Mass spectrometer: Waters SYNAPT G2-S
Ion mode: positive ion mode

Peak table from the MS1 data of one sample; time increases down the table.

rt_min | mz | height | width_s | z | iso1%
10.05 | 773.663 | 3.5e2 | 22 | - | -
10.05 | 813.600 | 3.4e2 | 34 | 1 | 81
10.06 | 533.309 | 7.1e2 | 27 | - | -
10.06 | 714.587 | 6.1e2 | 25 | 1 | 60
10.06 | 703.495 | 5.9e2 | 13 | - | -
10.06 | 919.714 | 5.6e2 | 25 | - | -
10.06 | 689.529 | 4.8e2 | 21 | - | -
10.06 | 326.377 | 4.7e2 | 11 | - | -
10.06 | 694.541 | 4.6e2 | 10 | - | -
10.06 | 351.141 | 4.6e2 | 31 | - | -
10.06 | 177.113 | 4.4e2 | 50 | - | -
10.06 | 799.680 | 3.7e2 | 21 | - | -
10.08 | 841.665 | 6.8e2 | 38 | - | -
10.08 | 747.552 | 6.1e2 | 23 | - | -
10.08 | 610.489 | 5.7e2 | 5 | - | -
10.08 | 717.564 | 4.1e2 | 13 | - | -
10.08 | 606.467 | 3.7e2 | 26 | - | -
10.08 | 709.499 | 3.4e2 | 17 | - | -
10.10 | 841.676 | 6.1e2 | 20 | - | -
10.10 | 782.589 | 4.2e2 | 8 | - | -
10.10 | 594.366 | 4.1e2 | 11 | - | -
10.11 | 621.376 | 1.3e3 | 6 | 1 | 42
10.11 | 311.295 | 9.3e2 | 6 | - | -
10.11 | 506.317 | 7.8e2 | 90 | - | -
10.11 | 815.660 | 6.1e2 | 16 | - | -
10.11 | 605.402 | 5.0e2 | 14 | - | -
10.11 | 427.283 | 4.5e2 | 13 | - | -
10.11 | 733.576 | 4.1e2 | 20 | - | -
10.11 | 704.546 | 3.7e2 | 25 | - | -
10.11 | 619.340 | 3.6e2 | 5 | - | -
10.13 | 898.783 | 4.5e2 | 34 | - | -
10.15 | 793.596 | 7.8e2 | 25 | - | -
10.15 | 144.982 | 4.3e2 | 68 | - | -
10.15 | 684.577 | 3.7e2 | 26 | - | -
10.17 | 694.634 | 6.2e2 | 16 | - | -
10.17 | 439.194 | 5.5e2 | 64 | - | -
10.17 | 539.355 | 4.4e2 | 38 | - | -
10.17 | 816.664 | 3.6e2 | 22 | 1 | 61
10.17 | 561.361 | 3.5e2 | 18 | - | -
10.17 | 494.352 | 3.4e2 | 15 | - | -
10.18 | 556.412 | 4.6e2 | 12 | - | -
10.18 | 639.484 | 4.3e2 | 23 | - | -
10.18 | 665.386 | 3.8e2 | 19 | - | -
10.18 | 917.702 | 3.5e2 | 16 | - | -
10.18 | 705.542 | 3.5e2 | 35 | - | -
10.18 | 791.648 | 3.4e2 | 8 | - | -
10.20 | 338.341 | 4.3e3 | 4 | 1 | 24
10.20 | 814.575 | 7.5e2 | 6 | - | -
10.20 | 732.525 | 4.6e2 | 19 | - | -
10.20 | 785.568 | 4.1e2 | 21 | - | -
10.20 | 291.142 | 4.0e2 | 38 | - | -
10.22 | 577.446 | 3.0e3 | 6 | 2 | 51
10.22 | 770.563 | 8.5e2 | 10 | - | -
10.22 | 568.932 | 7.9e2 | 8 | 2 | 75
10.22 | 678.477 | 5.2e2 | 11 | - | -
10.22 | 796.611 | 4.5e2 | 14 | - | -
10.22 | 799.676 | 4.4e2 | 12 | - | -
10.22 | 570.457 | 4.3e2 | 38 | - | -
10.22 | 720.524 | 4.0e2 | 30 | - | -
10.25 | 769.549 | 2.0e3 | 6 | - | -
10.25 | 1008.794 | 8.3e2 | 14 | 1 | 62
10.25 | 677.475 | 7.1e2 | 20 | - | -
10.25 | 469.328 | 6.1e2 | 20 | - | -
10.25 | 908.705 | 5.3e2 | 54 | - | -
10.25 | 705.514 | 5.2e2 | 11 | - | -
10.25 | 898.776 | 5.0e2 | 7 | - | -
10.25 | 839.646 | 4.4e2 | 6 | - | -
10.25 | 488.395 | 4.1e2 | 6 | - | -
10.25 | 600.468 | 3.8e2 | 16 | - | -
10.25 | 695.591 | 3.8e2 | 16 | - | -
10.25 | 893.698 | 3.6e2 | 30 | - | -
10.25 | 766.691 | 3.6e2 | 7 | - | -
10.26 | 747.533 | 3.2e3 | 3 | 1 | 41
10.26 | 792.593 | 1.0e3 | 15 | - | -
10.26 | 723.142 | 7.9e2 | 6 | - | -
10.26 | 815.650 | 7.3e2 | 14 | - | -
10.26 | 689.490 | 6.9e2 | 7 | - | -
10.26 | 677.470 | 5.3e2 | 10 | - | -
10.26 | 811.584 | 5.0e2 | 13 | - | -
10.26 | 236.167 | 4.1e2 | 23 | - | -
10.26 | 672.506 | 3.6e2 | 11 | - | -
10.26 | 781.586 | 3.5e2 | 10 | - | -
10.28 | 726.021 | 3.5e3 | 4 | 2 | 64
10.28 | 453.442 | 5.3e2 | 9 | - | -
10.28 | 745.539 | 4.2e2 | 24 | - | -
10.28 | 677.514 | 4.1e2 | 28 | - | -
10.28 | 418.264 | 3.7e2 | 26 | - | -
10.28 | 744.551 | 3.7e2 | 8 | - | -
10.30 | 703.506 | 6.0e3 | 4 | 2 | 76
10.30 | 782.720 | 8.1e2 | 15 | - | -
10.30 | 489.285 | 6.8e2 | 67 | - | -
10.30 | 459.275 | 6.5e2 | 7 | - | -
10.30 | 680.499 | 4.4e2 | 7 | - | -
10.30 | 827.652 | 3.5e2 | 8 | - | -
10.31 | 473.398 | 2.2e3 | 6 | 1 | 28
10.31 | 635.391 | 5.0e2 | 5 | - | -
10.31 | 704.497 | 4.9e2 | 6 | - | -
10.31 | 628.501 | 4.6e2 | 7 | - | -
10.31 | 490.426 | 3.9e2 | 7 | - | -
10.33 | 683.511 | 5.2e2 | 24 | - | -
10.33 | 656.489 | 4.0e2 | 7 | - | -
10.33 | 812.587 | 3.9e2 | 14 | - | -
10.33 | 570.454 | 3.6e2 | 19 | - | -
10.35 | 511.354 | 2.0e3 | 8 | 1 | 35
10.35 | 514.536 | 7.7e2 | 5 | 1 | 46
10.35 | 658.509 | 4.2e2 | 21 | - | -
10.35 | 801.634 | 4.0e2 | 6 | 1 | 62
10.35 | 816.648 | 4.0e2 | 12 | - | -
10.35 | 820.562 | 3.7e2 | 16 | - | -
10.35 | 775.623 | 3.6e2 | 11 | - | -
10.37 | 459.270 | 1.1e3 | 5 | - | -
10.37 | 421.349 | 9.9e2 | 5 | - | -
10.37 | 594.452 | 7.0e2 | 9 | - | -
10.37 | 875.578 | 5.3e2 | 12 | - | -
10.37 | 831.577 | 3.5e2 | 11 | - | -
10.38 | 523.337 | 8.6e2 | 5 | - | -
10.38 | 677.510 | 7.2e2 | 9 | - | -
10.38 | 533.314 | 6.1e2 | 21 | 1 | 47
10.38 | 512.379 | 4.3e2 | 35 | - | -
10.38 | 746.564 | 3.7e2 | 7 | - | -
10.40 | 605.388 | 4.4e2 | 26 | - | -
10.40 | 865.682 | 3.5e2 | 41 | - | -
10.42 | 562.915 | 2.2e3 | 3 | - | -
10.43 | 540.901 | 3.1e3 | 3 | - | -
10.43 | 732.503 | 8.1e2 | 5 | 1 | 56
10.43 | 860.617 | 6.1e2 | 7 | 1 | 59
10.43 | 556.441 | 4.6e2 | 27 | - | -
10.43 | 1047.764 | 4.5e2 | 8 | - | -
10.43 | 675.517 | 3.6e2 | 39 | - | -
10.45 | 606.466 | 3.3e3 | 8 | 2 | 59
10.45 | 876.593 | 1.1e3 | 6 | - | -
10.45 | 664.510 | 4.6e2 | 34 | - | -
10.45 | 795.607 | 4.6e2 | 20 | - | -
10.45 | 702.531 | 3.6e2 | 9 | - | -
10.45 | 536.614 | 3.6e2 | 13 | - | -
10.45 | 308.208 | 3.4e2 | 21 | - | -
10.47 | 527.402 | 6.8e3 | 5 | - | -
10.47 | 518.888 | 3.2e3 | 5 | - | -
10.47 | 884.546 | 8.8e2 | 7 | 1 | 57
10.47 | 682.509 | 8.4e2 | 16 | - | -
10.47 | 385.275 | 7.2e2 | 8 | - | -
10.47 | 638.482 | 5.9e2 | 10 | - | -
10.47 | 649.413 | 4.4e2 | 5 | - | -
10.47 | 867.518 | 4.4e2 | 8 | - | -
10.47 | 889.505 | 4.2e2 | 9 | - | -
10.47 | 215.128 | 4.1e2 | 27 | - | -
10.49 | 505.388 | 4.8e3 | 5 | - | -
10.49 | 496.876 | 2.7e3 | 5 | - | -
10.49 | 859.604 | 1.3e3 | 14 | - | -
10.49 | 849.507 | 5.6e2 | 5 | - | -
10.49 | 691.490 | 5.0e2 | 32 | - | -
10.49 | 811.589 | 4.2e2 | 9 | - | -
10.49 | 733.575 | 3.9e2 | 9 | - | -
10.51 | 948.721 | 2.2e3 | 5 | 1 | 66
10.51 | 1002.730 | 1.3e3 | 9 | 1 | 67
10.51 | 419.315 | 8.3e2 | 17 | - | -
10.51 | 726.530 | 7.7e2 | 13 | - | -
10.51 | 787.675 | 5.9e2 | 27 | - | -
10.51 | 275.164 | 5.5e2 | 16 | - | -
10.51 | 537.486 | 4.7e2 | 27 | - | -
10.51 | 561.360 | 4.7e2 | 9 | - | -
10.51 | 867.685 | 4.5e2 | 24 | - | -
10.51 | 889.493 | 4.5e2 | 8 | - | -
10.51 | 689.531 | 4.2e2 | 25 | - | -
10.51 | 335.125 | 4.1e2 | 44 | - | -
10.51 | 813.694 | 4.0e2 | 23 | - | -
10.51 | 773.660 | 4.0e2 | 8 | - | -
10.51 | 790.635 | 3.8e2 | 30 | - | -
10.51 | 816.662 | 3.7e2 | 8 | - | -
10.51 | 149.024 | 3.6e2 | 21 | - | -
10.51 | 312.363 | 3.4e2 | 37 | - | -
10.53 | 904.695 | 4.6e3 | 5 | 1 | 55
10.53 | 958.705 | 3.1e3 | 8 | 1 | 47
10.53 | 776.545 | 5.2e2 | 6 | - | -
10.53 | 775.624 | 3.5e2 | 8 | - | -
10.53 | 453.351 | 3.4e2 | 7 | - | -
10.55 | 430.243 | 4.4e2 | 24 | - | -
10.55 | 351.099 | 4.1e2 | 10 | - | -
10.57 | 860.668 | 3.6e3 | 4 | - | -
10.57 | 401.238 | 1.2e3 | 103 | - | -
10.57 | 826.621 | 7.9e2 | 7 | - | -
10.57 | 841.663 | 6.3e2 | 11 | - | -
10.57 | 810.608 | 4.2e2 | 8 | - | -
10.57 | 467.456 | 4.1e2 | 5 | - | -
10.58 | 914.678 | 5.3e3 | 8 | 1 | 53
10.58 | 816.642 | 3.7e3 | 4 | - | -
10.58 | 447.404 | 1.3e3 | 5 | - | -
10.58 | 935.607 | 6.0e2 | 9 | - | -
10.58 | 354.284 | 4.4e2 | 21 | - | -
10.58 | 733.534 | 3.8e2 | 11 | - | -
10.58 | 859.613 | 3.8e2 | 8 | - | -
10.60 | 772.614 | 3.2e3 | 3 | 1 | 62
10.60 | 504.436 | 3.5e2 | 9 | - | -
10.62 | 598.628 | 4.8e3 | 11 | 1 | 49
10.62 | 860.609 | 1.7e3 | 4 | - | -
10.62 | 621.363 | 6.4e2 | 29 | - | -
10.62 | 594.368 | 4.5e2 | 23 | - | -
10.62 | 733.549 | 4.5e2 | 13 | - | -
10.62 | 399.252 | 4.3e2 | 9 | - | -
10.62 | 813.639 | 4.1e2 | 50 | - | -
10.62 | 919.721 | 4.0e2 | 10 | 1 | 61
10.62 | 790.590 | 3.5e2 | 20 | - | -
10.63 | 728.589 | 2.7e3 | 4 | - | -
10.63 | 434.361 | 8.1e2 | 4 | - | -
10.63 | 916.678 | 5.3e2 | 10 | - | -
10.63 | 727.543 | 4.9e2 | 22 | - | -
10.63 | 291.141 | 3.9e2 | 91 | - | -
10.65 | 891.579 | 1.0e3 | 6 | 1 | 50
10.67 | 466.534 | 1.1e3 | 4 | - | -
10.67 | 471.285 | 8.4e2 | 12 | - | -
10.67 | 745.537 | 4.7e2 | 11 | - | -
10.67 | 797.622 | 3.5e2 | 12 | - | -
10.69 | 684.202 | 3.0e3 | 12 | 1 | 62
10.69 | 640.534 | 2.2e3 | 3 | - | -
10.69 | 687.201 | 6.8e2 | 14 | 1 | 58
10.69 | 776.535 | 6.5e2 | 13 | - | -
10.69 | 768.704 | 5.2e2 | 20 | - | -
10.69 | 430.974 | 4.0e2 | 28 | - | -
10.69 | 831.574 | 3.9e2 | 9 | 1 | 78
10.69 | 228.204 | 3.6e2 | 33 | - | -
10.70 | 596.510 | 1.9e3 | 4 | - | -
10.70 | 847.553 | 1.4e3 | 9 | 1 | 53
10.70 | 820.651 | 5.8e2 | 12 | - | -
10.70 | 351.017 | 5.3e2 | 38 | - | -
10.70 | 911.656 | 4.1e2 | 4 | - | -
10.70 | 665.388 | 4.0e2 | 19 | - | -
10.70 | 775.617 | 3.8e2 | 23 | - | -
10.72 | 635.488 | 3.1e3 | 9 | 2 | 86
10.72 | 171.149 | 7.6e2 | 149 | - | -
10.72 | 864.585 | 5.3e2 | 7 | 1 | 66
10.72 | 127.112 | 5.0e2 | 3 | - | -
10.72 | 831.581 | 4.9e2 | 13 | - | -
10.72 | 771.564 | 4.5e2 | 16 | - | -
10.72 | 731.578 | 3.5e2 | 11 | - | -
10.72 | 891.589 | 3.5e2 | 13 | - | -
10.74 | 447.403 | 1.2e3 | 5 | - | -
10.74 | 636.489 | 1.2e3 | 8 | 2 | 39
10.74 | 271.060 | 4.5e2 | 44 | - | -
10.74 | 815.589 | 4.4e2 | 14 | - | -
10.74 | 626.974 | 3.5e2 | 6 | 2 | 76
10.75 | 803.529 | 1.7e3 | 9 | 1 | 39
10.75 | 686.201 | 1.5e3 | 13 | - | -
10.75 | 787.553 | 1.2e3 | 6 | 1 | 41
10.75 | 864.593 | 6.1e2 | 14 | 1 | 57
10.75 | 151.097 | 5.6e2 | 11 | - | -
10.75 | 614.483 | 5.2e2 | 12 | - | -
10.75 | 761.602 | 4.7e2 | 11 | - | -
10.75 | 788.581 | 3.7e2 | 13 | - | -
10.78 | 455.313 | 1.6e3 | 6 | 1 | 23
10.78 | 471.287 | 1.2e3 | 13 | 1 | 50
10.78 | 743.526 | 1.2e3 | 11 | 1 | 50
10.78 | 841.667 | 8.7e2 | 21 | - | -
10.78 | 820.738 | 6.8e2 | 10 | - | -
10.78 | 808.736 | 6.3e2 | 45 | 1 | 73
10.78 | 509.456 | 5.7e2 | 13 | - | -
10.78 | 801.638 | 5.0e2 | 21 | - | -
10.78 | 533.305 | 4.9e2 | 10 | - | -
10.78 | 459.275 | 4.8e2 | 18 | - | -
10.78 | 593.419 | 4.5e2 | 10 | - | -
10.78 | 689.495 | 4.1e2 | 18 | - | -
10.78 | 806.720 | 4.1e2 | 37 | - | -
10.78 | 700.569 | 4.0e2 | 22 | - | -
10.78 | 718.511 | 3.6e2 | 15 | - | -
10.78 | 337.105 | 3.6e2 | 69 | - | -
10.78 | 678.513 | 3.5e2 | 15 | - | -
10.80 | 759.501 | 2.5e3 | 10 | 1 | 40
10.80 | 539.377 | 7.1e2 | 21 | 1 | 40
10.80 | 813.602 | 5.4e2 | 26 | - | -
10.80 | 839.289 | 3.5e2 | 8 | - | -
10.82 | 716.478 | 1.3e3 | 8 | - | -
10.83 | 610.183 | 5.2e3 | 8 | 1 | 59
10.83 | 928.694 | 8.2e2 | 4 | - | -
10.83 | 700.503 | 7.8e2 | 8 | - | -
10.83 | 696.551 | 6.7e2 | 16 | - | -
10.83 | 717.512 | 5.0e2 | 16 | - | -
10.83 | 685.211 | 4.5e2 | 5 | - | -
10.83 | 792.663 | 4.0e2 | 25 | - | -
10.83 | 355.071 | 3.9e2 | 5 | - | -
10.83 | 684.575 | 3.8e2 | 14 | - | -
10.85 | 789.633 | 6.9e2 | 24 | - | -
10.85 | 814.586 | 6.1e2 | 6 | - | -
10.85 | 733.516 | 5.8e2 | 20 | - | -
10.85 | 703.488 | 4.9e2 | 8 | 1 | 64
10.85 | 552.635 | 4.9e2 | 49 | - | -
10.85 | 701.527 | 4.3e2 | 17 | - | -
10.85 | 734.534 | 4.0e2 | 9 | - | -
10.85 | 462.294 | 3.7e2 | 6 | - | -
10.85 | 683.512 | 3.6e2 | 27 | - | -
10.85 | 334.338 | 3.4e2 | 15 | - | -
10.87 | 719.519 | 8.2e2 | 19 | - | -
10.89 | 671.449 | 1.7e3 | 10 | - | -
10.89 | 612.555 | 1.4e3 | 7 | 1 | 43
10.89 | 677.516 | 8.1e2 | 6 | - | -
10.89 | 565.564 | 7.3e2 | 15 | 1 | 35
10.89 | 562.565 | 4.9e2 | 4 | - | -
10.89 | 830.679 | 4.3e2 | 14 | - | -
10.89 | 839.659 | 3.8e2 | 10 | - | -
10.90 | 694.545 | 6.6e3 | 9 | 1 | 35
10.90 | 715.475 | 2.7e3 | 9 | - | -
10.90 | 699.499 | 1.6e3 | 11 | - | -
10.90 | 677.439 | 1.4e3 | 7 | 1 | 40
10.90 | 587.548 | 1.1e3 | 9 | 1 | 41
10.90 | 661.466 | 9.0e2 | 6 | - | -
10.90 | 577.433 | 4.4e2 | 8 | - | -
10.90 | 313.185 | 4.3e2 | 46 | - | -
10.90 | 523.599 | 3.4e2 | 20 | - | -
10.92 | 655.474 | 1.8e3 | 9 | 1 | 43
10.92 | 650.517 | 1.3e3 | 12 | 1 | 48
10.92 | 522.472 | 8.2e2 | 5 | - | -
10.92 | 814.595 | 6.3e2 | 28 | - | -
10.92 | 656.504 | 6.1e2 | 5 | - | -
10.92 | 523.471 | 5.5e2 | 31 | - | -
10.92 | 870.744 | 4.8e2 | 39 | 1 | 66
10.92 | 717.496 | 4.7e2 | 16 | - | -
10.92 | 638.392 | 3.6e2 | 10 | - | -
10.92 | 335.126 | 3.5e2 | 18 | - | -
10.94 | 703.453 | 1.4e3 | 4 | - | -
10.94 | 687.474 | 6.2e2 | 8 | - | -
10.94 | 919.702 | 5.6e2 | 7 | 1 | 55
10.94 | 283.263 | 5.4e2 | 85 | - | -
10.94 | 603.524 | 5.4e2 | 15 | - | -
10.94 | 505.443 | 5.3e2 | 5 | - | -
10.94 | 792.596 | 5.0e2 | 6 | - | -
10.94 | 658.510 | 4.9e2 | 25 | - | -
10.94 | 594.371 | 4.6e2 | 15 | - | -
10.94 | 792.672 | 4.3e2 | 13 | - | -
10.94 | 965.767 | 4.1e2 | 15 | - | -
10.94 | 599.413 | 3.7e2 | 14 | - | -
10.94 | 393.297 | 3.5e2 | 33 | - | -
10.95 | 650.522 | 1.7e3 | 11 | 1 | 38
10.95 | 775.618 | 5.5e2 | 20 | - | -
10.95 | 527.431 | 4.4e2 | 10 | - | -
10.97 | 627.424 | 7.9e2 | 11 | 1 | 35
10.97 | 672.448 | 4.8e2 | 10 | - | -
10.97 | 255.065 | 4.8e2 | 7 | - | -
10.97 | 759.494 | 4.1e2 | 13 | - | -
10.97 | 526.431 | 3.7e2 | 47 | - | -
10.97 | 870.732 | 3.5e2 | 7 | - | -
10.99 | 840.640 | 2.4e3 | 6 | 1 | 60
10.99 | 695.554 | 9.8e2 | 5 | - | -
10.99 | 830.667 | 4.8e2 | 17 | - | -
10.99 | 649.479 | 4.7e2 | 19 | - | -
10.99 | 820.562 | 3.8e2 | 37 | - | -
11.01 | 489.211 | 7.7e2 | 8 | - | -
11.01 | 919.709 | 6.6e2 | 24 | 1 | 62
11.01 | 638.483 | 5.3e2 | 30 | - | -
11.01 | 367.022 | 4.1e2 | 47 | - | -
11.01 | 912.660 | 3.9e2 | 6 | - | -
11.01 | 717.561 | 3.7e2 | 26 | - | -
11.01 | 761.607 | 3.5e2 | 27 | - | -
11.02 | 611.448 | 9.3e2 | 9 | 1 | 50
11.02 | 964.769 | 5.9e2 | 14 | - | -
11.02 | 724.608 | 4.3e2 | 26 | - | -
11.02 | 720.543 | 3.9e2 | 14 | - | -
11.02 | 788.581 | 3.9e2 | 12 | - | -
11.02 | 680.546 | 3.8e2 | 10 | - | -
11.02 | 734.544 | 3.7e2 | 25 | - | -
11.02 | 871.645 | 3.5e2 | 12 | - | -
11.05 | 664.508 | 3.3e3 | 10 | 2 | 68
11.05 | 964.763 | 6.7e2 | 20 | - | -
11.05 | 809.742 | 4.9e2 | 8 | - | -
11.05 | 799.676 | 4.8e2 | 39 | 1 | 70
11.05 | 788.627 | 4.5e2 | 23 | - | -
11.05 | 704.550 | 4.5e2 | 34 | - | -
11.05 | 865.679 | 4.3e2 | 30 | - | -
11.05 | 813.590 | 3.7e2 | 10 | - | -
11.05 | 638.571 | 3.7e2 | 12 | - | -
11.05 | 722.545 | 3.7e2 | 7 | - | -
11.07 | 796.612 | 2.6e3 | 6 | 1 | 53
11.07 | 700.520 | 4.9e2 | 11 | - | -
11.07 | 689.531 | 4.4e2 | 9 | - | -
11.07 | 842.670 | 4.3e2 | 12 | - | -
11.07 | 714.589 | 4.3e2 | 15 | - | -
11.07 | 656.494 | 3.8e2 | 15 | - | -
11.07 | 605.387 | 3.5e2 | 15 | - | -
11.09 | 780.551 | 9.2e2 | 14 | 1 | 62
11.09 | 732.514 | 8.5e2 | 13 | - | -
11.09 | 489.287 | 8.3e2 | 37 | - | -
11.09 | 868.642 | 4.3e2 | 15 | - | -
11.09 | 335.022 | 3.9e2 | 35 | - | -
11.09 | 682.633 | 3.7e2 | 12 | - | -
11.09 | 733.565 | 3.6e2 | 16 | - | -
11.09 | 896.772 | 3.6e2 | 18 | - | -
11.09 | 855.684 | 3.5e2 | 28 | - | -
11.10 | 720.525 | 7.6e2 | 17 | - | -
11.10 | 776.539 | 6.5e2 | 19 | - | -
11.10 | 482.405 | 5.1e2 | 9 | - | -
11.10 | 483.220 | 4.3e2 | 47 | - | -
11.10 | 702.537 | 4.1e2 | 9 | - | -
11.12 | 485.302 | 4.5e3 | 16 | 1 | 32
11.12 | 365.136 | 6.8e2 | 45 | - | -
11.12 | 177.113 | 3.7e2 | 58 | - | -
11.14 | 469.328 | 4.2e3 | 15 | 1 | 39
11.14 | 761.569 | 5.8e2 | 33 | - | -
11.14 | 745.533 | 4.7e2 | 13 | - | -
11.14 | 775.583 | 4.1e2 | 27 | - | -
11.14 | 824.604 | 3.4e2 | 9 | - | -
11.15 | 752.587 | 3.5e3 | 4 | 1 | 40
11.15 | 758.221 | 2.4e3 | 25 | 1 | 75
11.15 | 827.649 | 5.8e2 | 29 | - | -
